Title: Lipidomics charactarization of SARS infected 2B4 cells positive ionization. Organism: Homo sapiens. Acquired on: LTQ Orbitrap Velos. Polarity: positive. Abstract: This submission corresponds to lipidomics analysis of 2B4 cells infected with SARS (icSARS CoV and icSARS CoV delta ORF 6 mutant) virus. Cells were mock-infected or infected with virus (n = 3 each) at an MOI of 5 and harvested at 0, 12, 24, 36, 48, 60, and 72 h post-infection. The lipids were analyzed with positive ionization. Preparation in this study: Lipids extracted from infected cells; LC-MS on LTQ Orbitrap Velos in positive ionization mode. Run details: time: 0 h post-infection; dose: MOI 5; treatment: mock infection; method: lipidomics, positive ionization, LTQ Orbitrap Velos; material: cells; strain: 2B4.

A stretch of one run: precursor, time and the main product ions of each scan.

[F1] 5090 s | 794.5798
| m/z | rel. int. |
|---|---|
| 184.0358 | 57 |
| 199.0270 | 5 |
| 437.3050 | 6 |
| 457.3046 | 14 |
| 459.2106 | 7 |
| 482.3228 | 4 |
| 509.5552 | 13 |
| 521.4612 | 37 |
| 522.4144 | 8 |
| 523.5128 | 83 |
| 524.3923 | 5 |
| 535.6649 | 16 |
| 537.6224 | 11 |
| 538.3975 | 6 |
| 549.5119 | 50 |
| 550.6498 | 4 |
| 551.5864 | 16 |
| 577.6658 | 4 |
| 614.6844 | 9 |
| 622.5472 | 5 |
| 623.6651 | 4 |
| 653.5432 | 100 |
| 735.6113 | 23 |
| 736.6561 | 13 |
| 751.5453 | 4 |
| 754.2592 | 4 |
| 776.7798 | 5 |
| 777.6976 | 14 |

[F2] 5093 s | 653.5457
| m/z | rel. int. |
|---|---|
| 143.1028 | 17 |
| 145.0963 | 18 |
| 159.1471 | 10 |
| 169.0362 | 13 |
| 171.1097 | 28 |
| 173.1407 | 16 |
| 183.1491 | 19 |
| 185.1988 | 16 |
| 187.1463 | 32 |
| 199.1001 | 15 |
| 215.1789 | 10 |
| 225.2437 | 18 |
| 227.2248 | 28 |
| 249.2041 | 14 |
| 253.2311 | 12 |
| 267.2596 | 28 |
| 313.2211 | 10 |
| 322.7949 | 13 |
| 341.3363 | 100 |
| 342.3258 | 16 |
| 367.3409 | 49 |
| 369.2813 | 53 |
| 579.7109 | 26 |
| 593.2503 | 20 |
| 634.6618 | 19 |
| 635.5628 | 73 |
| 636.2220 | 26 |
| 636.9232 | 11 |

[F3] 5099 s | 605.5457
| m/z | rel. int. |
|---|---|
| 135.0134 | 3 |
| 137.0605 | 2 |
| 149.1288 | 1 |
| 151.0802 | 2 |
| 163.1220 | 3 |
| 165.0816 | 3 |
| 209.1081 | 1 |
| 237.2295 | 1 |
| 247.2038 | 7 |
| 248.0854 | 2 |
| 249.2686 | 3 |
| 265.2040 | 35 |
| 266.2772 | 3 |
| 267.2121 | 14 |
| 268.2536 | 1 |
| 285.2372 | 2 |
| 321.3380 | 9 |
| 322.2576 | 1 |
| 323.3939 | 2 |
| 325.3661 | 1 |
| 339.3828 | 1 |
| 341.3684 | 4 |
| 531.5879 | 8 |
| 532.6264 | 2 |
| 549.4718 | 1 |
| 587.5596 | 3 |
| 588.5580 | 1 |
| 605.5509 | 100 |

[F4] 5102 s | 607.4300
| m/z | rel. int. |
|---|---|
| 135.0396 | 1 |
| 137.1505 | 3 |
| 166.1561 | 2 |
| 179.1702 | 1 |
| 247.3135 | 8 |
| 249.2965 | 2 |
| 265.2407 | 13 |
| 266.2518 | 22 |
| 267.2675 | 13 |
| 279.3192 | 2 |
| 303.1811 | 2 |
| 321.2466 | 4 |
| 323.3383 | 5 |
| 324.3030 | 3 |
| 339.3145 | 1 |
| 342.4198 | 4 |
| 343.3434 | 2 |
| 353.3158 | 1 |
| 482.7073 | 2 |
| 495.3387 | 6 |
| 502.2946 | 2 |
| 532.6000 | 4 |
| 540.5087 | 1 |
| 551.3660 | 100 |
| 589.4783 | 4 |
| 590.5513 | 2 |
| 598.6344 | 11 |
| 599.6049 | 3 |

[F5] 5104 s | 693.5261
| m/z | rel. int. |
|---|---|
| 183.9912 | 37 |
| 219.1041 | 9 |
| 233.1677 | 22 |
| 233.8791 | 14 |
| 299.2285 | 50 |
| 310.3659 | 58 |
| 324.0323 | 14 |
| 349.2174 | 18 |
| 353.2660 | 36 |
| 356.8424 | 23 |
| 386.3622 | 42 |
| 398.2359 | 20 |
| 407.1877 | 12 |
| 409.2103 | 25 |
| 420.8367 | 36 |
| 463.3589 | 13 |
| 498.4128 | 24 |
| 557.6047 | 16 |
| 595.4051 | 21 |
| 596.4597 | 18 |
| 598.8811 | 9 |
| 633.4937 | 18 |
| 637.3469 | 90 |
| 640.8971 | 40 |
| 651.7680 | 38 |
| 675.4930 | 100 |
| 676.4760 | 29 |
| 685.2288 | 53 |

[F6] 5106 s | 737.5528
| m/z | rel. int. |
|---|---|
| 183.9654 | 6 |
| 185.0273 | 6 |
| 193.1767 | 15 |
| 263.2354 | 100 |
| 265.2509 | 6 |
| 295.3555 | 13 |
| 301.3345 | 15 |
| 361.0350 | 7 |
| 411.1208 | 5 |
| 475.2935 | 51 |
| 519.3145 | 7 |
| 583.7834 | 14 |
| 601.3976 | 8 |
| 609.5303 | 8 |
| 613.5901 | 29 |
| 622.6614 | 6 |
| 625.5162 | 8 |
| 626.7086 | 7 |
| 639.6010 | 9 |
| 663.5522 | 16 |
| 664.6125 | 15 |
| 677.6025 | 9 |
| 679.5445 | 17 |
| 681.5354 | 7 |
| 702.7122 | 7 |
| 719.7613 | 7 |
| 720.5174 | 21 |
| 728.8844 | 8 |

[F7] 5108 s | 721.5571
| m/z | rel. int. |
|---|---|
| 184.0388 | 58 |
| 185.0359 | 16 |
| 297.0281 | 3 |
| 311.1520 | 4 |
| 343.0450 | 4 |
| 413.2921 | 3 |
| 433.0525 | 2 |
| 437.1802 | 3 |
| 469.3292 | 16 |
| 522.1770 | 4 |
| 575.6632 | 4 |
| 580.7872 | 4 |
| 595.3351 | 100 |
| 596.5657 | 13 |
| 597.5519 | 13 |
| 598.7735 | 4 |
| 606.4401 | 70 |
| 661.4457 | 39 |
| 665.2853 | 5 |
| 670.0237 | 3 |
| 679.6078 | 3 |
| 688.3694 | 3 |
| 700.1141 | 3 |
| 703.4683 | 5 |
| 704.5714 | 40 |
| 705.9510 | 5 |
| 707.6572 | 2 |
| 712.6868 | 7 |

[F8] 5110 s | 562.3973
| m/z | rel. int. |
|---|---|
| 121.0589 | 6 |
| 133.0669 | 6 |
| 196.2132 | 19 |
| 255.2045 | 9 |
| 270.1768 | 6 |
| 279.2932 | 6 |
| 280.3492 | 8 |
| 298.3182 | 5 |
| 320.0025 | 8 |
| 351.4019 | 16 |
| 417.3008 | 7 |
| 426.0845 | 18 |
| 436.3959 | 5 |
| 437.3513 | 7 |
| 442.3605 | 9 |
| 468.2599 | 14 |
| 473.0671 | 15 |
| 475.2717 | 19 |
| 478.0349 | 26 |
| 486.0484 | 18 |
| 488.2834 | 28 |
| 502.9441 | 9 |
| 506.8999 | 11 |
| 518.3807 | 29 |
| 520.3049 | 30 |
| 527.6744 | 40 |
| 544.6501 | 100 |
| 545.5146 | 28 |

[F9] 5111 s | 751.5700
| m/z | rel. int. |
|---|---|
| 277.2660 | 15 |
| 328.3318 | 8 |
| 332.7266 | 8 |
| 359.1935 | 6 |
| 361.3178 | 18 |
| 362.2175 | 7 |
| 364.2985 | 100 |
| 365.3032 | 34 |
| 366.3561 | 7 |
| 387.3126 | 23 |
| 388.3633 | 38 |
| 390.3281 | 52 |
| 391.2899 | 60 |
| 393.4083 | 13 |
| 411.3316 | 9 |
| 425.4301 | 6 |
| 445.4691 | 6 |
| 508.5922 | 7 |
| 610.9209 | 18 |
| 621.1710 | 8 |
| 627.5471 | 32 |
| 650.5763 | 6 |
| 689.4484 | 8 |
| 690.5140 | 6 |
| 693.6516 | 13 |
| 708.4774 | 7 |
| 733.6343 | 49 |
| 751.5762 | 33 |

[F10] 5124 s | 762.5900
| m/z | rel. int. |
|---|---|
| 184.0148 | 100 |
| 185.0459 | 21 |
| 186.0764 | 13 |
| 268.2377 | 2 |
| 320.2603 | 2 |
| 367.2655 | 2 |
| 378.2693 | 2 |
| 385.2423 | 3 |
| 433.0030 | 2 |
| 464.2946 | 2 |
| 491.6599 | 2 |
| 498.2894 | 2 |
| 524.3607 | 5 |
| 558.6815 | 2 |
| 577.5923 | 23 |
| 578.4055 | 3 |
| 591.4528 | 2 |
| 601.4437 | 2 |
| 621.5507 | 8 |
| 680.6360 | 2 |
| 685.6596 | 2 |
| 703.6467 | 2 |
| 719.5952 | 2 |
| 720.5729 | 2 |
| 742.8431 | 3 |
| 743.8044 | 4 |
| 744.9664 | 4 |
| 745.8788 | 4 |

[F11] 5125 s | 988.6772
| m/z | rel. int. |
|---|---|
| 307.2512 | 17 |
| 342.9950 | 11 |
| 410.9789 | 16 |
| 441.2104 | 15 |
| 444.8318 | 10 |
| 530.6938 | 11 |
| 541.3670 | 14 |
| 584.4211 | 9 |
| 589.6163 | 18 |
| 605.5656 | 18 |
| 629.6100 | 11 |
| 632.7240 | 9 |
| 645.8480 | 15 |
| 654.8101 | 9 |
| 687.6360 | 14 |
| 689.8176 | 72 |
| 717.7695 | 21 |
| 750.6252 | 8 |
| 793.7089 | 11 |
| 806.5162 | 11 |
| 828.2814 | 11 |
| 857.6239 | 30 |
| 869.6656 | 15 |
| 871.9512 | 22 |
| 876.6854 | 9 |
| 903.6971 | 100 |
| 951.3281 | 10 |
| 971.7958 | 13 |

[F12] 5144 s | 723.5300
| m/z | rel. int. |
|---|---|
| 249.2805 | 11 |
| 336.2378 | 4 |
| 356.7643 | 6 |
| 364.3875 | 20 |
| 365.3810 | 20 |
| 433.4373 | 5 |
| 470.3457 | 4 |
| 472.8967 | 6 |
| 507.3564 | 5 |
| 509.3710 | 6 |
| 577.5631 | 17 |
| 596.2932 | 6 |
| 597.3778 | 11 |
| 598.1967 | 8 |
| 599.6267 | 100 |
| 600.6501 | 5 |
| 606.8203 | 5 |
| 608.4625 | 11 |
| 625.7284 | 20 |
| 651.3516 | 5 |
| 664.4814 | 37 |
| 665.1239 | 6 |
| 680.4338 | 4 |
| 689.6119 | 4 |
| 705.6401 | 16 |
| 706.5315 | 44 |
| 711.5389 | 4 |
| 714.5222 | 8 |

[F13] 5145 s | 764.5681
| m/z | rel. int. |
|---|---|
| 184.0335 | 47 |
| 186.9977 | 7 |
| 248.7515 | 10 |
| 361.1648 | 6 |
| 378.3412 | 32 |
| 433.3105 | 10 |
| 435.2810 | 9 |
| 465.3088 | 16 |
| 474.3572 | 8 |
| 484.3711 | 11 |
| 493.3408 | 22 |
| 507.6044 | 8 |
| 521.4956 | 24 |
| 535.6823 | 8 |
| 547.8287 | 7 |
| 549.4412 | 15 |
| 579.6360 | 16 |
| 623.4940 | 100 |
| 624.3771 | 8 |
| 635.5164 | 11 |
| 663.4651 | 15 |
| 705.5631 | 49 |
| 706.6195 | 6 |
| 721.6392 | 8 |
| 729.5624 | 10 |
| 746.7722 | 30 |
| 747.5704 | 20 |
| 748.3701 | 7 |

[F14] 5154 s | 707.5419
| m/z | rel. int. |
|---|---|
| 184.0076 | 100 |
| 185.0309 | 12 |
| 267.2723 | 3 |
| 285.3058 | 2 |
| 325.0882 | 3 |
| 421.3730 | 2 |
| 465.2516 | 1 |
| 468.3328 | 2 |
| 480.5058 | 2 |
| 497.4390 | 1 |
| 513.3246 | 2 |
| 517.2673 | 2 |
| 573.3954 | 2 |
| 580.5300 | 8 |
| 581.4067 | 13 |
| 583.5964 | 9 |
| 587.6730 | 3 |
| 592.3198 | 11 |
| 595.4141 | 1 |
| 605.3553 | 2 |
| 607.8157 | 4 |
| 627.2986 | 2 |
| 632.3611 | 3 |
| 647.4993 | 4 |
| 648.3840 | 3 |
| 671.4476 | 2 |
| 681.9182 | 4 |
| 689.4971 | 6 |

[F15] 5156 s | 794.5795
| m/z | rel. int. |
|---|---|
| 184.0688 | 60 |
| 198.9277 | 9 |
| 264.2175 | 4 |
| 434.2599 | 4 |
| 437.3182 | 10 |
| 441.3318 | 7 |
| 457.2256 | 15 |
| 459.3154 | 6 |
| 482.3979 | 4 |
| 493.4553 | 5 |
| 495.4236 | 18 |
| 521.5099 | 47 |
| 523.4796 | 100 |
| 526.4839 | 3 |
| 535.5163 | 13 |
| 537.6115 | 21 |
| 549.5551 | 23 |
| 551.6255 | 6 |
| 577.6172 | 7 |
| 652.2152 | 4 |
| 653.6058 | 93 |
| 735.6727 | 34 |
| 736.6294 | 7 |
| 747.4383 | 4 |
| 750.5418 | 3 |
| 751.6541 | 8 |
| 776.4073 | 19 |
| 777.4726 | 19 |

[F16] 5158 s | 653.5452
| m/z | rel. int. |
|---|---|
| 145.1242 | 18 |
| 156.0764 | 19 |
| 169.1183 | 20 |
| 171.0726 | 36 |
| 173.1238 | 16 |
| 184.0963 | 24 |
| 201.1003 | 19 |
| 213.2035 | 30 |
| 215.2040 | 18 |
| 249.2385 | 20 |
| 254.2150 | 19 |
| 263.2430 | 21 |
| 267.2555 | 39 |
| 283.3171 | 17 |
| 313.2357 | 35 |
| 314.3150 | 20 |
| 315.3560 | 21 |
| 325.2141 | 25 |
| 341.2983 | 97 |
| 342.2662 | 29 |
| 367.3592 | 22 |
| 369.2953 | 100 |
| 370.2942 | 44 |
| 529.8102 | 34 |
| 567.6423 | 19 |
| 635.1626 | 49 |
| 635.9088 | 33 |
| 636.5994 | 89 |

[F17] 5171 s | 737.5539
| m/z | rel. int. |
|---|---|
| 184.0227 | 6 |
| 186.0070 | 5 |
| 261.1495 | 8 |
| 262.2800 | 5 |
| 263.2717 | 100 |
| 320.2239 | 8 |
| 321.3030 | 8 |
| 419.4244 | 5 |
| 447.1792 | 4 |
| 452.2498 | 5 |
| 475.2682 | 19 |
| 480.0719 | 8 |
| 494.5367 | 8 |
| 509.4376 | 6 |
| 567.6807 | 5 |
| 579.5256 | 8 |
| 583.7111 | 8 |
| 591.6165 | 5 |
| 597.4409 | 17 |
| 608.6124 | 6 |
| 613.6035 | 10 |
| 663.4700 | 57 |
| 665.1895 | 6 |
| 679.3530 | 6 |
| 695.5131 | 10 |
| 719.6754 | 29 |
| 720.5619 | 23 |
| 721.3890 | 7 |

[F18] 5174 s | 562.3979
| m/z | rel. int. |
|---|---|
| 141.1222 | 13 |
| 237.2495 | 50 |
| 251.2311 | 20 |
| 259.1053 | 14 |
| 279.1828 | 16 |
| 280.3212 | 55 |
| 281.2916 | 23 |
| 284.3516 | 68 |
| 291.8246 | 37 |
| 320.2311 | 21 |
| 330.3439 | 14 |
| 407.4631 | 31 |
| 414.3030 | 10 |
| 421.1107 | 10 |
| 427.0280 | 21 |
| 444.7831 | 11 |
| 474.1103 | 20 |
| 490.2794 | 14 |
| 503.3309 | 14 |
| 507.5135 | 32 |
| 520.4652 | 21 |
| 521.2195 | 19 |
| 525.2116 | 18 |
| 527.2731 | 19 |
| 532.6232 | 15 |
| 544.5825 | 95 |
| 545.4787 | 100 |
| 547.4326 | 14 |

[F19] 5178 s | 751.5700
| m/z | rel. int. |
|---|---|
| 267.2800 | 11 |
| 327.8106 | 8 |
| 347.2679 | 10 |
| 360.3139 | 18 |
| 361.2796 | 20 |
| 362.2109 | 18 |
| 364.2974 | 93 |
| 365.2836 | 100 |
| 387.2570 | 12 |
| 388.3185 | 73 |
| 390.3372 | 53 |
| 391.1989 | 43 |
| 392.3218 | 12 |
| 393.3280 | 16 |
| 412.2708 | 9 |
| 480.5256 | 8 |
| 509.4579 | 8 |
| 525.8193 | 7 |
| 529.4362 | 8 |
| 531.1115 | 7 |
| 610.5461 | 43 |
| 627.5204 | 42 |
| 708.4982 | 13 |
| 709.7332 | 10 |
| 733.5657 | 79 |
| 734.4926 | 10 |
| 741.7526 | 15 |
| 743.0957 | 9 |

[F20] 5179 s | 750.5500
| m/z | rel. int. |
|---|---|
| 221.2346 | 1 |
| 269.2365 | 2 |
| 277.1674 | 3 |
| 307.2050 | 2 |
| 359.2463 | 4 |
| 361.1928 | 19 |
| 364.2575 | 100 |
| 365.3005 | 7 |
| 366.2720 | 2 |
| 385.3714 | 6 |
| 387.3137 | 46 |
| 390.2393 | 79 |
| 392.3644 | 24 |
| 392.9849 | 3 |
| 493.5702 | 4 |
| 510.3140 | 5 |
| 523.6036 | 3 |
| 549.5936 | 3 |
| 581.7744 | 2 |
| 604.5422 | 2 |
| 609.5724 | 25 |
| 613.5041 | 2 |
| 626.6682 | 10 |
| 644.1685 | 2 |
| 653.2795 | 2 |
| 707.5386 | 3 |
| 732.5377 | 50 |
| 734.0715 | 2 |

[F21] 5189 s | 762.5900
| m/z | rel. int. |
|---|---|
| 175.1896 | 1 |
| 184.0048 | 100 |
| 185.0988 | 24 |
| 186.0925 | 13 |
| 378.3341 | 3 |
| 437.2734 | 1 |
| 465.3514 | 1 |
| 475.4776 | 1 |
| 493.3661 | 3 |
| 519.5338 | 3 |
| 522.3856 | 5 |
| 547.4291 | 2 |
| 551.3688 | 1 |
| 575.7763 | 2 |
| 577.6265 | 38 |
| 607.5898 | 2 |
| 621.5540 | 7 |
| 625.8997 | 1 |
| 638.5298 | 2 |
| 650.3901 | 2 |
| 665.6611 | 1 |
| 688.3115 | 2 |
| 703.5295 | 2 |
| 719.4083 | 6 |
| 720.4686 | 2 |
| 732.4393 | 1 |
| 744.4050 | 4 |
| 745.6649 | 1 |

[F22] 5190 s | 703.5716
| m/z | rel. int. |
|---|---|
| 183.9973 | 100 |
| 340.2382 | 3 |
| 355.8519 | 1 |
| 364.1855 | 11 |
| 365.3402 | 2 |
| 384.1652 | 1 |
| 390.2585 | 1 |
| 449.7614 | 1 |
| 463.2661 | 1 |
| 471.8461 | 1 |
| 545.7527 | 1 |
| 556.3864 | 1 |
| 568.8453 | 1 |
| 601.4958 | 1 |
| 605.6292 | 7 |
| 643.7266 | 1 |
| 651.1982 | 2 |
| 685.6371 | 16 |
| 695.1255 | 2 |

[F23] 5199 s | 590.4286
| m/z | rel. int. |
|---|---|
| 149.1486 | 1 |
| 219.1870 | 1 |
| 226.1462 | 1 |
| 245.3098 | 2 |
| 246.1929 | 4 |
| 251.2131 | 2 |
| 252.2747 | 2 |
| 265.0991 | 1 |
| 279.3220 | 3 |
| 281.2598 | 1 |
| 290.3391 | 2 |
| 291.7058 | 1 |
| 308.8991 | 3 |
| 317.1831 | 2 |
| 359.3430 | 1 |
| 364.7271 | 2 |
| 419.2396 | 3 |
| 433.3991 | 2 |
| 454.1723 | 2 |
| 467.5069 | 4 |
| 478.0362 | 1 |
| 487.3470 | 3 |
| 529.5657 | 3 |
| 530.6301 | 4 |
| 546.3301 | 2 |
| 559.0673 | 3 |
| 572.4285 | 16 |
| 573.4412 | 100 |

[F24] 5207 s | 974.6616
| m/z | rel. int. |
|---|---|
| 283.1974 | 10 |
| 324.9925 | 8 |
| 387.4074 | 17 |
| 604.2927 | 33 |
| 605.7430 | 65 |
| 622.3342 | 23 |
| 627.6879 | 30 |
| 628.5767 | 22 |
| 632.4642 | 19 |
| 653.7361 | 9 |
| 655.6282 | 100 |
| 661.6392 | 27 |
| 673.6627 | 44 |
| 838.8417 | 13 |
| 843.5920 | 12 |
| 914.7873 | 39 |
| 916.9023 | 23 |
| 956.7167 | 80 |
| 957.8927 | 47 |

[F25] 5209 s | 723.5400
| m/z | rel. int. |
|---|---|
| 184.1128 | 3 |
| 241.7465 | 5 |
| 249.2366 | 5 |
| 328.9493 | 5 |
| 357.3177 | 5 |
| 359.3001 | 4 |
| 363.2511 | 3 |
| 364.3330 | 16 |
| 365.3657 | 6 |
| 383.2659 | 4 |
| 542.3708 | 3 |
| 555.7480 | 5 |
| 577.6102 | 7 |
| 597.3884 | 4 |
| 599.5590 | 100 |
| 600.6090 | 5 |
| 608.4760 | 9 |
| 624.5377 | 3 |
| 625.5387 | 21 |
| 629.1355 | 5 |
| 663.4906 | 6 |
| 664.5609 | 28 |
| 665.5504 | 3 |
| 667.5953 | 5 |
| 680.2780 | 4 |
| 705.7726 | 6 |
| 706.6117 | 16 |
| 715.0187 | 7 |

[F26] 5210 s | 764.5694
| m/z | rel. int. |
|---|---|
| 184.0722 | 30 |
| 185.1064 | 9 |
| 186.0361 | 4 |
| 199.0787 | 5 |
| 347.3637 | 6 |
| 378.4011 | 6 |
| 387.3627 | 9 |
| 463.3020 | 6 |
| 465.5696 | 10 |
| 467.4495 | 5 |
| 493.5435 | 40 |
| 507.4800 | 13 |
| 508.4766 | 7 |
| 519.5771 | 5 |
| 521.6033 | 9 |
| 578.6017 | 5 |
| 579.6238 | 8 |
| 605.3688 | 7 |
| 609.5323 | 6 |
| 613.5024 | 6 |
| 618.8525 | 6 |
| 623.5435 | 100 |
| 629.2186 | 11 |
| 679.9377 | 8 |
| 705.2988 | 14 |
| 733.2973 | 6 |
| 746.6251 | 25 |
| 747.7841 | 6 |

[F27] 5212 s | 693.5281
| m/z | rel. int. |
|---|---|
| 159.1720 | 17 |
| 166.0801 | 19 |
| 173.1017 | 25 |
| 184.0023 | 100 |
| 185.9656 | 12 |
| 200.0200 | 20 |
| 231.2314 | 20 |
| 240.8942 | 16 |
| 269.7396 | 22 |
| 291.2437 | 9 |
| 317.3611 | 13 |
| 347.2634 | 21 |
| 355.1744 | 13 |
| 356.7654 | 11 |
| 367.4250 | 35 |
| 406.4004 | 12 |
| 465.3414 | 11 |
| 472.2305 | 29 |
| 482.5276 | 16 |
| 537.5410 | 16 |
| 582.0772 | 19 |
| 595.6333 | 10 |
| 633.7324 | 20 |
| 657.5759 | 19 |
| 675.4456 | 76 |
| 676.2498 | 9 |
| 684.9368 | 35 |
| 685.5750 | 16 |

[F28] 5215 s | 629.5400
| m/z | rel. int. |
|---|---|
| 133.0549 | 2 |
| 147.1086 | 2 |
| 161.1071 | 3 |
| 163.0977 | 2 |
| 173.1627 | 2 |
| 175.1636 | 4 |
| 177.1143 | 2 |
| 187.1935 | 3 |
| 189.1595 | 4 |
| 201.1530 | 3 |
| 210.9978 | 2 |
| 241.1304 | 3 |
| 247.1260 | 2 |
| 267.2635 | 5 |
| 268.1827 | 3 |
| 269.3004 | 5 |
| 271.2384 | 10 |
| 285.2887 | 3 |
| 289.3358 | 8 |
| 327.2394 | 2 |
| 341.2753 | 100 |
| 342.3484 | 38 |
| 343.2773 | 20 |
| 345.2576 | 20 |
| 538.5385 | 2 |
| 573.6398 | 2 |
| 611.0797 | 3 |
| 612.5441 | 5 |

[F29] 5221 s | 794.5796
| m/z | rel. int. |
|---|---|
| 184.0382 | 69 |
| 457.2438 | 22 |
| 459.2906 | 14 |
| 463.2100 | 5 |
| 465.2123 | 6 |
| 495.4737 | 33 |
| 509.4539 | 18 |
| 521.4966 | 57 |
| 522.5787 | 7 |
| 523.4248 | 100 |
| 535.5601 | 19 |
| 537.3929 | 12 |
| 549.5339 | 34 |
| 551.4946 | 16 |
| 563.5847 | 16 |
| 577.5560 | 8 |
| 609.4984 | 6 |
| 614.9423 | 6 |
| 623.6518 | 8 |
| 653.6033 | 99 |
| 670.6325 | 7 |
| 693.5570 | 7 |
| 711.7368 | 6 |
| 734.8600 | 7 |
| 735.5849 | 65 |
| 750.4400 | 6 |
| 777.5576 | 23 |
| 794.5887 | 59 |

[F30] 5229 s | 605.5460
| m/z | rel. int. |
|---|---|
| 135.0636 | 1 |
| 137.0603 | 2 |
| 149.0832 | 3 |
| 153.1239 | 2 |
| 163.1373 | 2 |
| 165.1681 | 2 |
| 177.1195 | 1 |
| 179.2260 | 1 |
| 247.1653 | 8 |
| 248.2636 | 1 |
| 249.2081 | 4 |
| 265.2012 | 39 |
| 267.3063 | 17 |
| 268.2534 | 2 |
| 285.3040 | 1 |
| 303.2547 | 1 |
| 321.2595 | 10 |
| 322.3344 | 1 |
| 323.2179 | 2 |
| 325.3021 | 2 |
| 341.3741 | 5 |
| 531.5369 | 7 |
| 532.5769 | 1 |
| 549.6083 | 2 |
| 569.5659 | 1 |
| 587.5803 | 1 |
| 588.5901 | 1 |
| 605.5510 | 100 |

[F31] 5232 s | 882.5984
| m/z | rel. int. |
|---|---|
| 282.8948 | 25 |
| 287.0507 | 69 |
| 306.0321 | 15 |
| 559.6308 | 15 |
| 577.7653 | 16 |
| 578.6819 | 17 |
| 579.6085 | 13 |
| 580.6698 | 45 |
| 581.6960 | 63 |
| 598.4601 | 15 |
| 599.5959 | 81 |
| 600.6299 | 64 |
| 607.6634 | 19 |
| 608.5851 | 14 |
| 609.6809 | 18 |
| 611.7632 | 18 |
| 621.6381 | 17 |
| 622.5693 | 100 |
| 623.6115 | 21 |
| 625.6183 | 41 |
| 626.6201 | 17 |
| 631.6143 | 13 |
| 637.5558 | 34 |
| 781.4768 | 13 |
| 795.5159 | 41 |
| 796.6951 | 20 |
| 797.7292 | 15 |
| 847.8049 | 16 |

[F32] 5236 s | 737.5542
| m/z | rel. int. |
|---|---|
| 184.0691 | 22 |
| 185.0107 | 17 |
| 231.1815 | 9 |
| 261.2747 | 11 |
| 263.2803 | 100 |
| 277.7449 | 8 |
| 313.3903 | 8 |
| 398.4169 | 10 |
| 413.3462 | 12 |
| 455.2510 | 11 |
| 475.2966 | 41 |
| 494.4736 | 8 |
| 520.3365 | 9 |
| 529.3925 | 10 |
| 548.7988 | 12 |
| 584.3502 | 8 |
| 608.5814 | 9 |
| 625.5436 | 7 |
| 632.6779 | 9 |
| 659.6223 | 11 |
| 663.5559 | 42 |
| 677.5943 | 16 |
| 679.6858 | 7 |
| 687.6514 | 12 |
| 695.0498 | 16 |
| 704.8103 | 9 |
| 719.8835 | 40 |
| 720.6151 | 8 |

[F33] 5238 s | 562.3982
| m/z | rel. int. |
|---|---|
| 135.0969 | 16 |
| 149.0211 | 8 |
| 161.1304 | 7 |
| 245.2725 | 7 |
| 246.2400 | 16 |
| 279.2791 | 7 |
| 283.3378 | 11 |
| 309.2028 | 9 |
| 315.0102 | 9 |
| 351.1648 | 19 |
| 370.4173 | 19 |
| 399.1877 | 9 |
| 427.3217 | 12 |
| 435.2444 | 11 |
| 442.3778 | 10 |
| 475.3781 | 28 |
| 481.0398 | 10 |
| 485.3108 | 7 |
| 489.2675 | 9 |
| 496.4784 | 15 |
| 499.0850 | 12 |
| 515.8547 | 13 |
| 519.3488 | 12 |
| 526.4434 | 29 |
| 527.5221 | 13 |
| 544.6266 | 100 |
| 545.4999 | 51 |
| 554.1146 | 9 |

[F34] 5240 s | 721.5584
| m/z | rel. int. |
|---|---|
| 184.0663 | 43 |
| 185.0130 | 11 |
| 229.0243 | 3 |
| 331.2236 | 3 |
| 340.2787 | 3 |
| 392.4640 | 3 |
| 433.4343 | 26 |
| 454.3462 | 3 |
| 469.2435 | 2 |
| 470.2689 | 2 |
| 488.4938 | 2 |
| 493.3863 | 4 |
| 553.6383 | 5 |
| 558.0332 | 2 |
| 578.4898 | 4 |
| 580.8372 | 3 |
| 595.3574 | 100 |
| 596.4654 | 8 |
| 597.5634 | 10 |
| 605.5408 | 6 |
| 606.3860 | 60 |
| 620.6512 | 5 |
| 623.4830 | 2 |
| 651.6218 | 2 |
| 661.6114 | 23 |
| 688.4772 | 8 |
| 703.6224 | 6 |
| 704.4776 | 33 |

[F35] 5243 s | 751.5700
| m/z | rel. int. |
|---|---|
| 259.2915 | 9 |
| 277.2610 | 14 |
| 359.3914 | 6 |
| 361.2796 | 28 |
| 362.4483 | 17 |
| 364.2723 | 91 |
| 365.3162 | 67 |
| 367.1203 | 7 |
| 384.3192 | 6 |
| 387.3264 | 27 |
| 388.4202 | 37 |
| 390.2390 | 44 |
| 391.3478 | 56 |
| 392.3540 | 12 |
| 429.3444 | 7 |
| 519.5286 | 7 |
| 590.0669 | 8 |
| 598.9302 | 7 |
| 610.6498 | 28 |
| 625.6598 | 6 |
| 627.6112 | 27 |
| 679.5931 | 10 |
| 688.2119 | 9 |
| 691.7834 | 7 |
| 695.4194 | 7 |
| 728.2912 | 16 |
| 733.6181 | 100 |
| 735.5895 | 9 |

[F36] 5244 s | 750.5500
| m/z | rel. int. |
|---|---|
| 177.2053 | 2 |
| 184.0518 | 2 |
| 269.1394 | 2 |
| 359.4155 | 9 |
| 361.2701 | 16 |
| 364.2144 | 100 |
| 365.2248 | 8 |
| 366.2584 | 2 |
| 387.3434 | 51 |
| 390.2712 | 69 |
| 391.2532 | 1 |
| 392.2607 | 24 |
| 392.8688 | 1 |
| 396.4727 | 2 |
| 413.2147 | 7 |
| 479.4362 | 6 |
| 508.7623 | 2 |
| 609.6017 | 14 |
| 626.4946 | 7 |
| 648.4611 | 3 |
| 652.4272 | 3 |
| 669.6976 | 2 |
| 682.4215 | 2 |
| 700.6782 | 2 |
| 707.7540 | 3 |
| 714.7662 | 3 |
| 732.5330 | 28 |
| 733.6168 | 4 |

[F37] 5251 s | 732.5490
| m/z | rel. int. |
|---|---|
| 183.9895 | 100 |
| 354.3627 | 1 |
| 394.2454 | 2 |
| 465.2673 | 1 |
| 578.2289 | 1 |
| 591.5341 | 5 |
| 608.6125 | 1 |
| 635.9283 | 1 |
| 671.6686 | 2 |
| 691.1002 | 1 |
| 701.1125 | 1 |
| 714.3204 | 7 |
| 715.4283 | 10 |

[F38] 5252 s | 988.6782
| m/z | rel. int. |
|---|---|
| 312.3055 | 12 |
| 468.4898 | 14 |
| 521.3921 | 5 |
| 575.4977 | 8 |
| 603.7253 | 13 |
| 605.5370 | 34 |
| 627.5143 | 13 |
| 629.7001 | 19 |
| 641.6177 | 16 |
| 655.8051 | 58 |
| 664.1066 | 10 |
| 670.7565 | 6 |
| 688.6517 | 8 |
| 689.7923 | 100 |
| 692.4447 | 14 |
| 717.7444 | 5 |
| 784.0748 | 12 |
| 852.6303 | 5 |
| 865.8918 | 9 |
| 895.1792 | 13 |
| 903.5515 | 83 |
| 942.6993 | 15 |
| 971.1157 | 24 |
| 972.0964 | 30 |
| 973.5001 | 15 |

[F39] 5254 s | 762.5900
| m/z | rel. int. |
|---|---|
| 183.9963 | 100 |
| 185.0535 | 22 |
| 186.0778 | 13 |
| 287.2441 | 1 |
| 378.3106 | 4 |
| 385.3589 | 4 |
| 404.4388 | 2 |
| 475.5233 | 1 |
| 491.5051 | 2 |
| 497.5544 | 2 |
| 506.3157 | 2 |
| 519.8043 | 1 |
| 523.3781 | 1 |
| 563.5407 | 4 |
| 577.5451 | 19 |
| 605.5807 | 3 |
| 606.7233 | 1 |
| 612.4897 | 1 |
| 621.7426 | 3 |
| 627.5968 | 2 |
| 639.4542 | 1 |
| 685.3151 | 2 |
| 695.1180 | 2 |
| 709.5568 | 2 |
| 719.5428 | 3 |
| 744.2595 | 3 |
| 745.2126 | 5 |
| 745.9697 | 1 |

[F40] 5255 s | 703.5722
| m/z | rel. int. |
|---|---|
| 184.0302 | 100 |
| 184.7751 | 2 |
| 311.2909 | 1 |
| 339.3388 | 2 |
| 340.3558 | 6 |
| 341.3126 | 1 |
| 364.2656 | 13 |
| 365.3124 | 11 |
| 371.0276 | 1 |
| 538.3480 | 1 |
| 569.0121 | 1 |
| 576.5525 | 2 |
| 579.5399 | 2 |
| 605.5793 | 5 |
| 623.8370 | 1 |
| 673.2894 | 3 |
| 685.5812 | 21 |
| 686.8557 | 1 |
| 695.0375 | 8 |
| 703.5779 | 6 |

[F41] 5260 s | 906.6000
| m/z | rel. int. |
|---|---|
| 282.9990 | 6 |
| 311.2734 | 7 |
| 323.3174 | 3 |
| 568.4243 | 3 |
| 577.6987 | 7 |
| 579.5341 | 7 |
| 582.1796 | 3 |
| 601.6439 | 3 |
| 605.6059 | 100 |
| 606.4797 | 11 |
| 607.6961 | 48 |
| 623.3827 | 3 |
| 624.7729 | 9 |
| 627.7482 | 5 |
| 628.9855 | 3 |
| 633.5815 | 10 |
| 639.3831 | 5 |
| 645.4976 | 5 |
| 646.7174 | 9 |
| 650.4387 | 5 |
| 747.6007 | 13 |
| 770.7244 | 11 |
| 773.7480 | 3 |
| 783.7881 | 3 |
| 819.5251 | 6 |
| 821.6403 | 59 |
| 888.8502 | 8 |
| 889.8452 | 25 |

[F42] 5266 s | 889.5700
| m/z | rel. int. |
|---|---|
| 283.0062 | 23 |
| 285.0808 | 7 |
| 287.0892 | 11 |
| 293.2296 | 8 |
| 354.2043 | 7 |
| 407.3454 | 7 |
| 505.2792 | 44 |
| 577.9979 | 11 |
| 579.2759 | 8 |
| 589.6142 | 10 |
| 591.7971 | 9 |
| 605.5753 | 11 |
| 607.7290 | 30 |
| 616.5521 | 8 |
| 627.6520 | 11 |
| 628.6918 | 8 |
| 629.6622 | 100 |
| 647.6394 | 7 |
| 727.4832 | 7 |
| 740.2842 | 13 |
| 758.5727 | 71 |
| 772.7231 | 22 |
| 804.5990 | 40 |
| 811.6420 | 9 |
| 821.5349 | 11 |
| 861.3152 | 8 |
| 871.7198 | 32 |
| 872.8080 | 16 |

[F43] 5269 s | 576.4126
| m/z | rel. int. |
|---|---|
| 135.1506 | 36 |
| 137.1008 | 27 |
| 145.0810 | 13 |
| 150.0888 | 16 |
| 237.2806 | 20 |
| 239.2069 | 30 |
| 265.2776 | 36 |
| 266.1990 | 14 |
| 284.3060 | 20 |
| 294.3192 | 17 |
| 321.2767 | 25 |
| 322.3060 | 14 |
| 340.3018 | 48 |
| 376.4026 | 19 |
| 401.1205 | 12 |
| 464.1874 | 20 |
| 475.3851 | 43 |
| 489.3409 | 20 |
| 503.1506 | 32 |
| 517.0875 | 17 |
| 518.9972 | 17 |
| 520.3104 | 17 |
| 523.4224 | 31 |
| 532.4143 | 17 |
| 541.4151 | 38 |
| 556.1089 | 16 |
| 558.1790 | 66 |
| 559.2167 | 100 |

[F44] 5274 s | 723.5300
| m/z | rel. int. |
|---|---|
| 249.2555 | 3 |
| 328.7662 | 4 |
| 360.2825 | 6 |
| 364.2280 | 12 |
| 365.3468 | 6 |
| 386.2812 | 4 |
| 432.2726 | 2 |
| 503.3282 | 6 |
| 523.3589 | 3 |
| 593.3943 | 2 |
| 596.3389 | 9 |
| 597.4389 | 9 |
| 599.5701 | 100 |
| 608.3990 | 3 |
| 625.6301 | 10 |
| 635.5089 | 2 |
| 651.5257 | 3 |
| 652.6960 | 3 |
| 663.5085 | 4 |
| 664.6035 | 24 |
| 665.2927 | 2 |
| 679.5038 | 5 |
| 680.8492 | 6 |
| 681.5901 | 8 |
| 704.9852 | 3 |
| 705.6767 | 6 |
| 706.5507 | 20 |
| 715.0200 | 5 |

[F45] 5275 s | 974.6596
| m/z | rel. int. |
|---|---|
| 310.0797 | 7 |
| 341.2502 | 12 |
| 370.2880 | 7 |
| 575.8264 | 5 |
| 585.7653 | 11 |
| 589.5371 | 9 |
| 590.5611 | 9 |
| 591.7552 | 14 |
| 595.3360 | 12 |
| 627.7712 | 36 |
| 651.5675 | 10 |
| 655.6913 | 55 |
| 657.6557 | 21 |
| 673.7260 | 12 |
| 690.3918 | 4 |
| 789.3316 | 12 |
| 821.4431 | 9 |
| 839.3607 | 10 |
| 843.5398 | 100 |
| 876.6854 | 12 |
| 889.6989 | 17 |
| 917.1945 | 10 |
| 942.2504 | 15 |
| 948.3868 | 10 |
| 957.0336 | 9 |

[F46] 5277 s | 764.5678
| m/z | rel. int. |
|---|---|
| 184.0979 | 21 |
| 331.1798 | 5 |
| 378.4205 | 7 |
| 382.9722 | 4 |
| 387.4319 | 4 |
| 404.3777 | 5 |
| 467.3315 | 11 |
| 493.4745 | 32 |
| 521.5593 | 26 |
| 535.4954 | 4 |
| 537.4290 | 16 |
| 573.2780 | 6 |
| 579.6834 | 13 |
| 603.5502 | 5 |
| 605.5620 | 9 |
| 623.4726 | 100 |
| 628.5687 | 9 |
| 666.6028 | 5 |
| 677.6528 | 6 |
| 705.4149 | 17 |
| 706.7501 | 7 |
| 710.6578 | 4 |
| 721.6136 | 5 |
| 739.8325 | 4 |
| 746.0167 | 5 |
| 747.0825 | 24 |
| 747.7281 | 8 |
| 764.5600 | 23 |

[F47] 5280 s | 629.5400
| m/z | rel. int. |
|---|---|
| 145.0969 | 3 |
| 147.1616 | 2 |
| 159.0089 | 3 |
| 161.1105 | 2 |
| 163.1523 | 4 |
| 175.0933 | 4 |
| 201.0703 | 2 |
| 203.1969 | 3 |
| 215.1642 | 2 |
| 249.1412 | 2 |
| 267.2524 | 5 |
| 269.2540 | 3 |
| 270.2454 | 2 |
| 271.2100 | 10 |
| 289.2807 | 5 |
| 327.3346 | 2 |
| 341.2848 | 100 |
| 342.2716 | 51 |
| 343.2935 | 27 |
| 345.3810 | 23 |
| 346.3389 | 2 |
| 395.3806 | 2 |
| 537.5272 | 2 |
| 555.6705 | 3 |
| 573.6479 | 2 |
| 611.4838 | 2 |
| 612.5411 | 7 |
| 620.8262 | 2 |

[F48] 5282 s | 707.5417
| m/z | rel. int. |
|---|---|
| 184.0220 | 100 |
| 185.0553 | 6 |
| 251.9302 | 3 |
| 267.1999 | 2 |
| 337.3701 | 4 |
| 353.2331 | 5 |
| 382.2789 | 7 |
| 425.2473 | 5 |
| 454.2270 | 5 |
| 462.4048 | 4 |
| 468.4319 | 3 |
| 495.4370 | 3 |
| 499.2811 | 4 |
| 508.6912 | 3 |
| 519.3846 | 3 |
| 561.6011 | 5 |
| 565.3255 | 4 |
| 566.8855 | 2 |
| 580.7595 | 5 |
| 581.3785 | 8 |
| 583.7061 | 7 |
| 591.4333 | 5 |
| 592.5059 | 6 |
| 606.4141 | 4 |
| 649.7017 | 6 |
| 663.2905 | 6 |
| 671.4637 | 5 |
| 673.2928 | 8 |

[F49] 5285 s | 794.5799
| m/z | rel. int. |
|---|---|
| 184.0061 | 59 |
| 184.9512 | 4 |
| 198.9897 | 6 |
| 235.9887 | 4 |
| 437.2887 | 4 |
| 438.2416 | 9 |
| 457.3154 | 16 |
| 459.3079 | 16 |
| 495.4647 | 11 |
| 507.5643 | 4 |
| 509.5665 | 11 |
| 521.5452 | 34 |
| 522.4584 | 4 |
| 523.5372 | 100 |
| 535.5416 | 20 |
| 536.8464 | 5 |
| 537.5867 | 8 |
| 549.6132 | 27 |
| 551.6128 | 17 |
| 577.5678 | 9 |
| 614.6310 | 5 |
| 623.5814 | 5 |
| 653.6471 | 82 |
| 733.9976 | 9 |
| 735.5762 | 45 |
| 737.0864 | 5 |
| 776.5391 | 12 |
| 777.6299 | 17 |

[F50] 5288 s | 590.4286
| m/z | rel. int. |
|---|---|
| 234.1950 | 2 |
| 251.1564 | 4 |
| 266.3261 | 2 |
| 274.1373 | 2 |
| 295.3694 | 3 |
| 297.1787 | 1 |
| 308.2554 | 3 |
| 313.3053 | 2 |
| 324.2754 | 1 |
| 327.3640 | 1 |
| 345.0937 | 3 |
| 399.4510 | 1 |
| 418.4665 | 2 |
| 437.7593 | 1 |
| 454.6732 | 2 |
| 459.1000 | 2 |
| 485.4205 | 2 |
| 504.5212 | 2 |
| 517.5029 | 2 |
| 530.6781 | 4 |
| 534.2689 | 2 |
| 537.4229 | 1 |
| 546.4494 | 2 |
| 548.8409 | 4 |
| 555.5766 | 3 |
| 572.7086 | 18 |
| 573.5157 | 100 |
| 574.5792 | 4 |

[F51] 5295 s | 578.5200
| m/z | rel. int. |
|---|---|
| 123.0918 | 11 |
| 132.0872 | 6 |
| 135.0793 | 12 |
| 151.0641 | 18 |
| 165.1130 | 5 |
| 177.1469 | 5 |
| 191.1336 | 5 |
| 238.2581 | 5 |
| 239.2819 | 55 |
| 240.2373 | 36 |
| 241.1710 | 5 |
| 247.1970 | 9 |
| 265.3050 | 100 |
| 266.2180 | 84 |
| 267.2878 | 19 |
| 303.2308 | 15 |
| 314.3243 | 13 |
| 321.2311 | 17 |
| 322.3127 | 23 |
| 325.0267 | 6 |
| 339.3538 | 9 |
| 453.2557 | 19 |
| 504.5871 | 32 |
| 522.4379 | 9 |
| 533.2874 | 10 |
| 560.4666 | 30 |
| 561.4337 | 26 |
| 569.6128 | 5 |
